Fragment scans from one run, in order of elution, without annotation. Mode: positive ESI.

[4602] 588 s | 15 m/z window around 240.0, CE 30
(237.0791 100)
(223.0635 27)
(201.0243 25)
(231.0348 23)
(238.0799 23)
(57.0707 23)
(226.8934 22)
(91.0581 18)
(95.0860 15)
(81.0704 13)
(218.8681 13)
(58.0659 12)
(237.1469 12)
(171.0141 12)

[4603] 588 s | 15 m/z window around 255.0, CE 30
(249.1844 100)
(245.0500 51)
(57.0706 48)
(95.0859 41)
(218.8681 40)
(90.9771 34)
(215.0403 32)
(81.0703 31)
(69.0705 31)
(51.9408 30)
(98.9845 26)
(251.1263 26)
(253.1411 22)
(209.1169 22)

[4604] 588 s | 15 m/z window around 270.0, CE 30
(218.8682 100)
(220.8843 83)
(57.0707 76)
(51.9408 52)
(88.0762 48)
(95.0859 42)
(81.0704 39)
(219.8748 39)
(71.0862 36)
(236.8786 34)
(109.1015 33)
(69.0705 29)
(70.0657 24)
(83.0860 22)

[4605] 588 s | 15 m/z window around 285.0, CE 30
(220.8840 100)
(218.8683 81)
(282.2779 63)
(102.9484 51)
(284.2943 45)
(208.8832 40)
(57.0706 34)
(51.9407 34)
(236.8785 30)
(69.0705 28)
(95.0859 27)
(219.8725 27)
(283.2573 25)
(81.0704 23)

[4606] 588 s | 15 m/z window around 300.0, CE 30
(218.8682 100)
(57.0706 58)
(80.0500 58)
(220.8845 55)
(90.9771 44)
(226.8939 39)
(236.8783 34)
(254.8876 31)
(219.8691 30)
(80.9484 30)
(208.8830 30)
(51.9408 29)
(81.0704 28)
(95.0859 27)

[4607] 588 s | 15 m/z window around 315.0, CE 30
(313.2733 100)
(57.0707 67)
(93.0370 46)
(91.0580 44)
(209.1173 39)
(309.2032 39)
(71.0862 37)
(237.1120 36)
(310.3086 30)
(77.0423 30)
(218.8688 29)
(95.0859 28)
(314.2767 27)
(81.0703 25)

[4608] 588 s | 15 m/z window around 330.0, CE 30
(93.0370 100)
(325.2919 38)
(75.0267 27)
(326.2941 11)
(57.0706 7)
(218.8682 6)
(330.3357 6)
(327.0777 5)
(81.0704 5)
(95.0859 5)
(109.1014 5)
(98.9845 5)
(71.0862 4)
(94.0357 4)

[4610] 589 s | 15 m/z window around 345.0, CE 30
(93.0370 100)
(329.3230 95)
(91.0578 68)
(77.0423 59)
(341.3050 34)
(330.3255 26)
(75.0266 26)
(105.0733 25)
(57.0706 25)
(79.0215 20)
(71.0862 19)
(61.0112 16)
(69.0705 14)
(97.1015 14)

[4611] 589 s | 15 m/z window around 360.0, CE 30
(353.2655 100)
(93.0370 55)
(354.2692 28)
(323.2765 19)
(57.0706 19)
(90.9770 18)
(341.3045 17)
(71.0862 16)
(81.0704 16)
(95.0859 16)
(107.0527 13)
(69.0706 13)
(109.1014 11)
(75.0268 11)

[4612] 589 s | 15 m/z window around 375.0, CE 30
(93.0371 100)
(80.9484 64)
(91.0579 59)
(95.0859 40)
(69.0704 31)
(357.3535 30)
(57.0706 30)
(75.0265 30)
(371.1626 30)
(64.9779 29)
(195.1221 29)
(90.9768 29)
(89.0600 28)
(109.1012 27)

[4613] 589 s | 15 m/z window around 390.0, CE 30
(149.0233 100)
(197.2011 36)
(80.9484 28)
(57.0706 26)
(71.0862 22)
(89.0602 21)
(69.0705 20)
(64.9781 18)
(377.3530 16)
(90.9770 16)
(195.1222 16)
(167.0336 15)
(109.1016 15)
(95.0860 15)

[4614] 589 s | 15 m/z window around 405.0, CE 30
(80.9485 100)
(107.0523 82)
(399.3513 73)
(93.0372 58)
(64.9780 56)
(57.0706 48)
(89.0601 47)
(399.3062 46)
(90.9771 45)
(191.1175 45)
(95.0858 43)
(51.9408 37)
(82.9453 36)
(81.0704 34)

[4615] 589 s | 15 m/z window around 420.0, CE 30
(119.0856 100)
(71.0862 87)
(149.0232 71)
(57.0706 48)
(85.1018 45)
(80.9485 40)
(237.0784 32)
(413.2672 24)
(64.9780 24)
(89.0601 19)
(93.0369 19)
(95.0859 18)
(69.0705 16)
(90.9772 16)

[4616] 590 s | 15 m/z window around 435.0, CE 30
(90.9771 100)
(89.0602 73)
(80.9484 60)
(239.1484 47)
(237.0797 41)
(64.9781 38)
(133.0858 32)
(82.9453 29)
(95.0860 28)
(429.3167 26)
(69.0705 26)
(226.9511 26)
(57.0705 25)
(71.0862 22)

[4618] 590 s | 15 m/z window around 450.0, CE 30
(428.1330 100)
(80.9484 84)
(64.9781 67)
(443.3340 63)
(149.0235 58)
(89.0602 55)
(445.1617 53)
(90.9771 46)
(239.1490 39)
(57.0706 33)
(95.0860 31)
(81.0705 29)
(59.0611 27)
(133.0856 27)

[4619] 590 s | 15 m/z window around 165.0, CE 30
(163.1115 100)
(132.9586 54)
(157.0177 28)
(122.9740 26)
(158.0168 26)
(104.9636 25)
(90.9481 24)
(109.0650 24)
(51.9407 23)
(163.0388 22)
(134.0725 20)
(89.0714 19)
(119.9510 18)
(123.0804 18)

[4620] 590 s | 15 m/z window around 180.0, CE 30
(159.0129 100)
(116.9662 33)
(132.9587 32)
(130.9817 30)
(163.9769 24)
(119.9509 22)
(51.9407 22)
(177.9561 20)
(144.9973 19)
(102.9483 16)
(123.0804 15)
(67.9355 14)
(160.0130 14)
(149.0231 13)

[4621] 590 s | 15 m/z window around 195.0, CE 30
(187.0086 100)
(156.9982 47)
(74.0970 37)
(69.0705 28)
(172.9932 22)
(139.1116 21)
(57.0706 20)
(95.0859 19)
(109.1014 18)
(132.1019 16)
(195.1743 16)
(191.1424 14)
(111.1170 14)
(81.0704 14)

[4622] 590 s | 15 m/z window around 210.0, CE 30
(202.9635 100)
(201.0243 53)
(186.9687 36)
(171.0137 34)
(160.9166 27)
(187.0085 17)
(188.9481 13)
(80.9484 11)
(174.9322 11)
(175.9037 11)
(141.0003 8)
(149.0232 7)
(209.1160 7)
(156.9983 7)

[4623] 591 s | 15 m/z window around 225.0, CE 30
(215.0400 100)
(90.9771 94)
(185.0294 69)
(224.1279 40)
(201.0241 31)
(171.0137 26)
(93.0703 23)
(187.0088 23)
(95.0495 20)
(95.0860 17)
(81.0704 17)
(165.0547 16)
(141.0002 16)
(216.0407 15)

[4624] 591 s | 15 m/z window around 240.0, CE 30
(237.0790 100)
(231.0347 26)
(201.0243 25)
(57.0706 25)
(238.0800 24)
(223.0636 24)
(226.8935 24)
(91.0581 17)
(237.1469 13)
(95.0859 13)
(81.0704 13)
(218.8683 12)
(58.0658 11)
(69.0705 11)

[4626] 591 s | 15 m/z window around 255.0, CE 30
(249.1847 100)
(57.0706 55)
(215.0396 52)
(245.0501 46)
(218.8679 46)
(81.0704 38)
(51.9407 37)
(95.0858 32)
(98.9844 30)
(251.1269 26)
(90.9770 25)
(109.1013 25)
(69.0704 24)
(80.9484 23)

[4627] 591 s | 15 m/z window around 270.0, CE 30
(218.8683 100)
(220.8841 67)
(57.0707 53)
(51.9407 50)
(88.0762 42)
(71.0862 33)
(219.8758 33)
(95.0858 32)
(67.9356 27)
(83.0861 26)
(106.0865 26)
(81.0704 25)
(69.0705 25)
(109.1015 22)

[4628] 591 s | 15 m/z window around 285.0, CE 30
(220.8840 100)
(218.8684 86)
(282.2782 57)
(102.9484 56)
(284.2945 39)
(208.8834 38)
(51.9407 35)
(95.0859 33)
(57.0707 32)
(236.8784 30)
(81.0704 27)
(72.9378 26)
(69.0705 25)
(226.8939 24)

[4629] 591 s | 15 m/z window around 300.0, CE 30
(218.8682 100)
(80.0500 46)
(220.8846 43)
(90.9771 41)
(57.0707 38)
(236.8784 34)
(226.8934 31)
(51.9408 25)
(95.0861 25)
(81.0706 23)
(69.0705 23)
(268.9029 22)
(219.8698 21)
(80.9483 21)

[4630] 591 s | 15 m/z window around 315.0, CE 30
(313.2733 100)
(57.0707 60)
(93.0371 42)
(309.2033 42)
(91.0581 40)
(71.0862 37)
(209.1170 34)
(237.1116 31)
(95.0859 31)
(218.8686 27)
(311.0982 26)
(77.0423 24)
(69.0705 24)
(310.3092 24)

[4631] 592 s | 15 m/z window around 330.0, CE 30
(93.0370 100)
(325.2919 40)
(75.0266 28)
(326.2940 14)
(57.0706 7)
(327.0780 6)
(330.3369 6)
(95.0858 6)
(218.8684 5)
(81.0704 5)
(98.9845 5)
(83.0862 5)
(109.1012 4)
(71.0862 4)

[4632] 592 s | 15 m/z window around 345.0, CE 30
(93.0370 100)
(91.0578 76)
(77.0423 65)
(329.3229 60)
(341.3052 34)
(75.0267 25)
(57.0706 25)
(105.0733 23)
(79.0215 21)
(71.0862 20)
(330.3260 17)
(61.0111 17)
(59.0319 13)
(83.0861 13)

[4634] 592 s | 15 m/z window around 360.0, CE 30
(353.2657 100)
(93.0371 49)
(354.2692 26)
(57.0707 23)
(323.2757 19)
(95.0860 18)
(107.0526 18)
(341.3046 18)
(81.0704 15)
(90.9771 14)
(71.0863 14)
(109.1013 11)
(80.9484 11)
(75.0267 11)

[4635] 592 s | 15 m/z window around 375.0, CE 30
(93.0369 100)
(80.9484 76)
(91.0580 59)
(95.0859 54)
(81.0703 46)
(90.9773 46)
(69.0707 44)
(89.0600 42)
(57.0705 41)
(109.1013 40)
(371.1614 37)
(195.1228 34)
(357.3522 33)
(71.0860 31)

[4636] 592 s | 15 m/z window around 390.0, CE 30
(149.0233 100)
(197.2011 38)
(80.9484 33)
(57.0707 27)
(71.0861 26)
(195.1222 22)
(167.0334 22)
(377.3555 21)
(81.0705 20)
(64.9780 19)
(90.9771 18)
(69.0705 18)
(83.0860 17)
(95.0858 16)

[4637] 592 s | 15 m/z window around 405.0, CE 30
(80.9484 100)
(399.3519 82)
(107.0526 76)
(64.9781 57)
(399.3063 51)
(57.0706 48)
(93.0372 48)
(191.1182 41)
(90.9769 38)
(195.1227 34)
(69.0706 33)
(89.0602 33)
(109.1012 32)
(95.0859 32)

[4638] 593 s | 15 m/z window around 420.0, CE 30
(119.0857 100)
(149.0232 74)
(71.0862 73)
(85.1017 51)
(57.0707 38)
(237.0789 36)
(80.9485 31)
(89.0602 23)
(239.1485 23)
(90.9771 22)
(93.0370 18)
(64.9780 17)
(82.9454 15)
(127.1482 15)

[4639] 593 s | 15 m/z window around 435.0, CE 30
(80.9484 100)
(90.9770 96)
(89.0601 89)
(239.1480 82)
(237.0791 67)
(133.0858 44)
(429.3183 42)
(57.0705 41)
(109.1012 40)
(69.0705 38)
(64.9780 37)
(185.0300 34)
(59.0611 32)
(95.0859 32)

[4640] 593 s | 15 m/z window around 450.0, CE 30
(428.1359 100)
(80.9483 91)
(443.3329 86)
(445.1581 76)
(64.9780 73)
(149.0229 67)
(89.0603 66)
(95.0859 48)
(59.0611 47)
(239.1481 44)
(90.9770 44)
(57.0706 43)
(93.0371 36)
(71.0861 35)

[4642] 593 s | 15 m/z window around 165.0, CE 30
(163.1115 100)
(132.9586 57)
(157.0177 29)
(104.9636 28)
(122.9739 27)
(158.0169 27)
(90.9481 24)
(109.0649 23)
(119.9510 23)
(89.0714 19)
(123.0805 19)
(51.9399 18)
(163.0388 18)
(134.0724 17)

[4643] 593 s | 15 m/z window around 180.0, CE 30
(159.0129 100)
(132.9587 35)
(116.9663 35)
(130.9817 30)
(163.9769 27)
(119.9509 25)
(177.9562 23)
(51.9407 22)
(102.9484 20)
(144.9972 19)
(123.0804 16)
(161.0094 13)
(67.9355 13)
(95.0859 13)

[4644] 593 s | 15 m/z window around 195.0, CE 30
(187.0086 100)
(156.9982 40)
(74.0971 32)
(69.0706 25)
(172.9932 24)
(132.1019 18)
(139.1115 17)
(57.0707 17)
(95.0859 16)
(195.1740 15)
(188.0088 14)
(81.0704 13)
(191.1422 13)
(107.0857 13)

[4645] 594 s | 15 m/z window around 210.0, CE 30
(202.9636 100)
(201.0243 54)
(171.0137 34)
(186.9686 33)
(160.9166 26)
(188.9479 15)
(187.0084 15)
(174.9324 11)
(80.9484 10)
(175.9036 9)
(141.0004 9)
(192.9616 7)
(149.0232 7)
(156.9982 7)

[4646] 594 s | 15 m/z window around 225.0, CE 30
(215.0398 100)
(90.9771 79)
(185.0295 67)
(224.1278 43)
(201.0242 35)
(93.0703 28)
(171.0138 27)
(95.0496 25)
(187.0087 22)
(217.0192 19)
(165.0545 18)
(141.0005 18)
(57.0706 18)
(95.0859 17)

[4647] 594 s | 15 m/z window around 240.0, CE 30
(237.0790 100)
(231.0349 25)
(223.0634 24)
(226.8933 23)
(238.0798 23)
(201.0243 22)
(57.0706 22)
(91.0581 15)
(237.1468 12)
(95.0859 12)
(81.0703 11)
(239.0735 11)
(58.0659 11)
(171.0139 10)

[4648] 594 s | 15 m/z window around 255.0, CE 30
(249.1843 100)
(57.0706 65)
(218.8681 58)
(245.0502 51)
(51.9407 47)
(215.0398 43)
(81.0704 38)
(95.0858 38)
(90.9770 35)
(98.9845 34)
(109.1013 31)
(69.0706 31)
(80.9484 29)
(251.1266 29)

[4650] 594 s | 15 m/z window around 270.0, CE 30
(218.8681 100)
(57.0706 74)
(220.8844 72)
(51.9407 54)
(88.0762 45)
(95.0859 42)
(71.0861 40)
(219.8739 35)
(236.8785 32)
(69.0706 30)
(106.0865 30)
(81.0704 29)
(109.1014 27)
(67.9356 27)

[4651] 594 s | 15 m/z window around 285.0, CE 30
(220.8840 100)
(218.8684 85)
(282.2781 63)
(102.9484 52)
(284.2941 43)
(51.9407 42)
(208.8834 40)
(57.0706 36)
(69.0705 33)
(81.0704 32)
(236.8784 29)
(95.0859 29)
(219.8734 27)
(226.8937 26)

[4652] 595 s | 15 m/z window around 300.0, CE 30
(218.8684 100)
(80.0501 50)
(57.0707 43)
(90.9771 40)
(236.8787 40)
(51.9407 39)
(220.8851 37)
(226.8935 31)
(219.8691 30)
(268.9042 27)
(81.0704 27)
(109.1014 24)
(95.0858 23)
(254.8880 23)

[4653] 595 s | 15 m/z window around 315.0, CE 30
(313.2736 100)
(57.0707 54)
(93.0370 45)
(91.0581 38)
(237.1119 37)
(209.1170 36)
(309.2035 34)
(218.8686 32)
(71.0861 32)
(95.0859 30)
(77.0424 28)
(310.3083 26)
(85.1017 23)
(81.0704 23)

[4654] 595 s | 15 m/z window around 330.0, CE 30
(93.0370 100)
(325.2919 39)
(75.0266 28)
(326.2950 11)
(57.0706 7)
(98.9844 6)
(81.0704 6)
(95.0858 6)
(218.8681 5)
(327.0772 5)
(109.1013 5)
(330.3357 4)
(95.0338 4)
(94.0357 4)

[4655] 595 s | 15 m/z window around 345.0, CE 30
(93.0371 100)
(91.0578 75)
(329.3231 64)
(77.0423 62)
(341.3052 44)
(75.0267 28)
(105.0734 26)
(57.0706 25)
(71.0862 22)
(79.0215 20)
(330.3261 19)
(97.1016 17)
(61.0111 16)
(83.0862 15)

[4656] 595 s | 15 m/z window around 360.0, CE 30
(353.2656 100)
(93.0371 55)
(354.2694 28)
(90.9771 26)
(57.0707 24)
(341.3046 19)
(95.0859 18)
(323.2757 18)
(71.0861 14)
(69.0705 13)
(81.0704 13)
(80.9483 13)
(109.1014 12)
(67.0550 11)

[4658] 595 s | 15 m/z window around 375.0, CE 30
(93.0372 100)
(80.9484 65)
(91.0581 43)
(95.0857 38)
(90.9771 38)
(109.1013 35)
(368.3332 35)
(71.0861 35)
(57.0706 34)
(371.1604 33)
(89.0601 31)
(75.0266 28)
(195.1230 28)
(126.1277 27)

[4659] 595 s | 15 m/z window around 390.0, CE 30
(149.0233 100)
(197.2007 32)
(80.9484 31)
(57.0706 25)
(71.0863 24)
(69.0705 21)
(377.3541 20)
(64.9780 19)
(89.0601 19)
(167.0338 19)
(81.0704 18)
(95.0860 18)
(90.9771 15)
(107.0526 14)

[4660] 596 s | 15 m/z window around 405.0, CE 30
(80.9484 100)
(107.0524 67)
(191.1183 57)
(399.3024 51)
(64.9781 49)
(399.3530 48)
(57.0706 42)
(93.0369 34)
(90.9771 34)
(95.0858 33)
(71.0862 32)
(69.0706 32)
(400.3511 29)
(81.0704 28)

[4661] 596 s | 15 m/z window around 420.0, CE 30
(119.0856 100)
(149.0233 68)
(71.0862 65)
(237.0794 41)
(85.1017 40)
(57.0707 37)
(80.9484 27)
(89.0603 22)
(413.2660 21)
(239.1491 20)
(93.0368 19)
(90.9769 18)
(64.9780 16)
(120.0891 14)

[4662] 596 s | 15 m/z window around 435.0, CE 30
(90.9771 100)
(226.9508 94)
(80.9483 93)
(89.0602 82)
(239.1484 81)
(429.3181 64)
(64.9781 58)
(237.0794 52)
(158.9641 47)
(133.0860 46)
(57.0705 34)
(69.0706 31)
(71.0862 31)
(109.1013 30)

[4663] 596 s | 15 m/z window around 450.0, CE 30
(445.1605 100)
(428.1329 99)
(80.9484 94)
(89.0602 63)
(149.0230 56)
(443.3362 53)
(90.9770 47)
(64.9780 41)
(59.0612 41)
(239.1484 36)
(95.0858 36)
(133.0860 32)
(109.1015 30)
(71.0863 26)

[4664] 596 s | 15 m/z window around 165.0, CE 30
(163.1115 100)
(132.9586 59)
(104.9636 30)
(157.0176 29)
(122.9739 27)
(158.0167 26)
(109.0649 25)
(90.9471 24)
(134.0724 22)
(119.9510 21)
(163.0387 21)
(89.0704 20)
(123.0805 20)
(51.9398 19)

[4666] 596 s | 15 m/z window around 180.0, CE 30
(159.0130 100)
(132.9587 35)
(116.9664 34)
(163.9769 30)
(130.9817 28)
(119.9510 26)
(51.9407 26)
(177.9563 22)
(102.9484 17)
(144.9972 17)
(67.9355 16)
(123.0806 16)
(161.0093 14)
(172.9930 14)

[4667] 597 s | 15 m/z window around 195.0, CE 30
(187.0087 100)
(156.9983 47)
(74.0970 31)
(69.0705 26)
(172.9931 22)
(57.0707 19)
(139.1117 19)
(95.0860 17)
(132.1018 15)
(81.0704 14)
(89.0602 14)
(195.1739 12)
(191.1422 12)
(111.1168 12)

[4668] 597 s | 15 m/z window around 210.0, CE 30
(202.9635 100)
(201.0243 54)
(171.0137 34)
(186.9687 33)
(160.9166 26)
(187.0085 17)
(188.9480 12)
(174.9323 9)
(175.9037 9)
(80.9484 8)
(141.0003 7)
(149.0232 7)
(177.9560 7)
(156.9983 7)

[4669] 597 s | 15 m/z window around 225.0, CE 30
(215.0399 100)
(90.9771 90)
(185.0295 63)
(224.1281 41)
(201.0243 35)
(93.0703 26)
(171.0141 26)
(187.0088 24)
(95.0495 20)
(165.0544 19)
(95.0859 19)
(141.0003 19)
(81.0704 18)
(57.0706 15)

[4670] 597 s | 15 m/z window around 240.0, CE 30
(237.0790 100)
(223.0637 25)
(201.0242 24)
(231.0348 23)
(57.0706 22)
(238.0800 21)
(226.8933 20)
(91.0582 17)
(81.0704 13)
(218.8680 12)
(95.0859 12)
(58.0658 12)
(237.1465 11)
(171.0137 11)

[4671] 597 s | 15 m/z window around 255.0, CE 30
(249.1845 100)
(218.8681 60)
(57.0707 56)
(245.0508 55)
(215.0401 48)
(90.9772 43)
(95.0859 40)
(51.9408 38)
(81.0704 36)
(69.0706 34)
(98.9846 33)
(109.1013 31)
(251.1263 29)
(209.1171 28)

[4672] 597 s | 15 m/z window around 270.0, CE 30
(218.8683 100)
(220.8841 61)
(57.0707 52)
(51.9407 48)
(88.0762 41)
(95.0859 37)
(236.8779 33)
(219.8748 33)
(71.0862 32)
(67.9356 31)
(69.0706 29)
(81.0704 27)
(109.1015 27)
(106.0865 23)

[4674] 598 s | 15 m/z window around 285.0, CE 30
(220.8841 100)
(218.8685 83)
(282.2780 60)
(102.9484 54)
(208.8832 43)
(284.2948 42)
(51.9407 41)
(57.0706 33)
(69.0705 32)
(236.8784 31)
(219.8704 26)
(83.0860 26)
(95.0859 26)
(72.9377 26)

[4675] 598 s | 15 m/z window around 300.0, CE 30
(218.8684 100)
(57.0707 48)
(80.0500 46)
(220.8846 44)
(90.9771 43)
(236.8783 42)
(226.8937 32)
(81.0704 30)
(51.9408 30)
(219.8690 28)
(95.0861 26)
(208.8831 25)
(80.9484 25)
(268.9024 24)

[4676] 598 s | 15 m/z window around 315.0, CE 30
(313.2733 100)
(57.0706 62)
(93.0370 57)
(91.0581 42)
(209.1172 38)
(309.2033 35)
(237.1119 33)
(310.3094 32)
(71.0862 30)
(77.0423 30)
(218.8683 30)
(95.0859 29)
(220.8843 24)
(81.0705 24)

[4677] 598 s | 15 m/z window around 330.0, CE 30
(93.0370 100)
(325.2918 41)
(75.0267 25)
(326.2947 11)
(57.0706 7)
(95.0859 6)
(98.9844 6)
(218.8681 5)
(94.0359 4)
(80.9486 4)
(330.3369 4)
(327.0777 4)
(71.0862 4)
(95.0336 4)

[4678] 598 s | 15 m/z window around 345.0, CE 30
(93.0370 100)
(329.3230 95)
(91.0578 70)
(77.0423 58)
(341.3050 46)
(57.0706 28)
(330.3260 25)
(105.0733 25)
(75.0266 23)
(71.0862 22)
(79.0215 20)
(97.1014 17)
(69.0705 16)
(61.0111 15)

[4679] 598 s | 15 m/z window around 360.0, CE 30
(353.2659 100)
(93.0370 60)
(354.2686 28)
(57.0706 22)
(95.0858 21)
(323.2757 20)
(71.0862 20)
(90.9770 19)
(81.0705 18)
(107.0526 17)
(341.3049 16)
(109.1014 14)
(69.0704 12)
(97.1014 11)

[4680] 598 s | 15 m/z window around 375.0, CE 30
(93.0370 100)
(80.9483 91)
(57.0707 67)
(90.9769 62)
(91.0581 52)
(371.1619 51)
(89.0599 47)
(81.0703 47)
(95.0858 44)
(109.1012 42)
(83.0859 37)
(126.1276 37)
(69.0704 34)
(195.1225 34)

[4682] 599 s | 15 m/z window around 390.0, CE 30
(149.0232 100)
(197.2013 36)
(57.0706 28)
(95.0860 27)
(71.0862 26)
(195.1228 25)
(80.9483 24)
(377.3550 22)
(64.9781 20)
(69.0705 19)
(89.0601 18)
(109.1014 18)
(167.0339 17)
(81.0703 17)

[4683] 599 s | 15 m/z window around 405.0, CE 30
(80.9484 100)
(107.0525 67)
(399.3550 54)
(64.9781 53)
(399.2995 51)
(93.0370 47)
(57.0707 41)
(90.9770 39)
(81.0703 34)
(95.0860 31)
(82.9454 30)
(195.1228 30)
(69.0706 29)
(191.1179 27)

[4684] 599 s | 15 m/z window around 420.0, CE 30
(119.0856 100)
(71.0862 78)
(149.0234 69)
(57.0707 47)
(85.1016 44)
(80.9484 32)
(237.0789 29)
(413.2666 19)
(89.0602 19)
(90.9771 18)
(64.9781 17)
(239.1490 17)
(417.3458 17)
(95.0861 16)

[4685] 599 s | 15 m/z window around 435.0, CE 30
(239.1487 100)
(89.0602 97)
(80.9485 84)
(90.9771 71)
(226.9504 51)
(429.3149 50)
(133.0856 47)
(237.0795 43)
(64.9781 39)
(57.0706 39)
(109.1013 34)
(95.0860 33)
(69.0706 32)
(83.0860 31)

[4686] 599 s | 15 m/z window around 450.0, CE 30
(428.1342 100)
(80.9484 74)
(443.3339 58)
(445.1583 52)
(89.0603 47)
(64.9781 45)
(59.0612 44)
(149.0236 42)
(57.0706 40)
(239.1490 39)
(95.0860 36)
(90.9771 33)
(133.0860 29)
(69.0705 28)

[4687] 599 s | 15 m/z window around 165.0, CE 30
(163.1116 100)
(132.9586 51)
(157.0178 27)
(104.9636 26)
(122.9739 26)
(158.0168 25)
(90.9481 24)
(109.0650 22)
(134.0725 20)
(51.9402 20)
(123.0805 19)
(89.0714 19)
(119.9510 19)
(163.0389 18)

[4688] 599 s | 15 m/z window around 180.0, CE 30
(159.0130 100)
(116.9663 40)
(132.9588 36)
(130.9817 32)
(163.9769 26)
(119.9510 25)
(51.9407 25)
(177.9562 23)
(102.9484 19)
(144.9973 19)
(123.0805 16)
(67.9355 16)
(161.0096 14)
(172.9930 14)

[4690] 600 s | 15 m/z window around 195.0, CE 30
(187.0087 100)
(156.9982 52)
(74.0971 32)
(69.0705 28)
(172.9931 22)
(57.0707 21)
(95.0859 21)
(139.1116 20)
(195.1741 17)
(81.0704 16)
(132.1017 16)
(191.1427 16)
(109.1013 15)
(107.0857 14)

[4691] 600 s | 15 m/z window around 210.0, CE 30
(202.9635 100)
(201.0243 55)
(186.9687 35)
(171.0137 34)
(160.9166 27)
(187.0082 17)
(188.9479 14)
(80.9484 11)
(174.9323 10)
(175.9037 9)
(177.9561 8)
(141.0004 7)
(202.0243 7)
(57.0707 7)

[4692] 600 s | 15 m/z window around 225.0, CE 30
(215.0400 100)
(90.9771 90)
(185.0295 67)
(224.1280 43)
(201.0242 32)
(171.0137 26)
(93.0703 24)
(95.0495 22)
(187.0091 20)
(165.0546 18)
(81.0703 17)
(95.0858 17)
(57.0706 15)
(69.0705 15)

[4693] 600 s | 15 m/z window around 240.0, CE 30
(237.0791 100)
(223.0633 26)
(231.0351 24)
(57.0707 23)
(226.8935 23)
(238.0798 22)
(201.0244 21)
(91.0582 17)
(95.0859 16)
(81.0704 15)
(171.0139 12)
(58.0659 12)
(239.0769 11)
(218.8682 11)

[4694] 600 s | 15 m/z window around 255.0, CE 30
(249.1842 100)
(215.0397 52)
(218.8682 51)
(57.0707 51)
(245.0505 44)
(95.0858 41)
(90.9771 39)
(81.0705 38)
(51.9408 34)
(251.1270 32)
(69.0706 28)
(109.1014 27)
(98.9846 26)
(209.1172 25)

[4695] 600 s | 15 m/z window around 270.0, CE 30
(218.8680 100)
(220.8846 73)
(51.9407 59)
(57.0706 55)
(88.0762 43)
(219.8739 43)
(95.0859 41)
(81.0704 37)
(236.8782 33)
(71.0862 32)
(69.0705 29)
(109.1014 29)
(67.9355 27)
(106.0865 25)

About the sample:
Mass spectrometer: Thermo Q Exactive Orbitrap
Run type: standard
Method: positive ion mode, C18 reversed phase
Material: small molecule standard mixes
Sample: sample source: standards (STD); chromatography: Reversed phase; Thermo Hypersil GOLD aQ C18 (100 x 2.1mm,1.9um); pulldowngroup: standards
Study: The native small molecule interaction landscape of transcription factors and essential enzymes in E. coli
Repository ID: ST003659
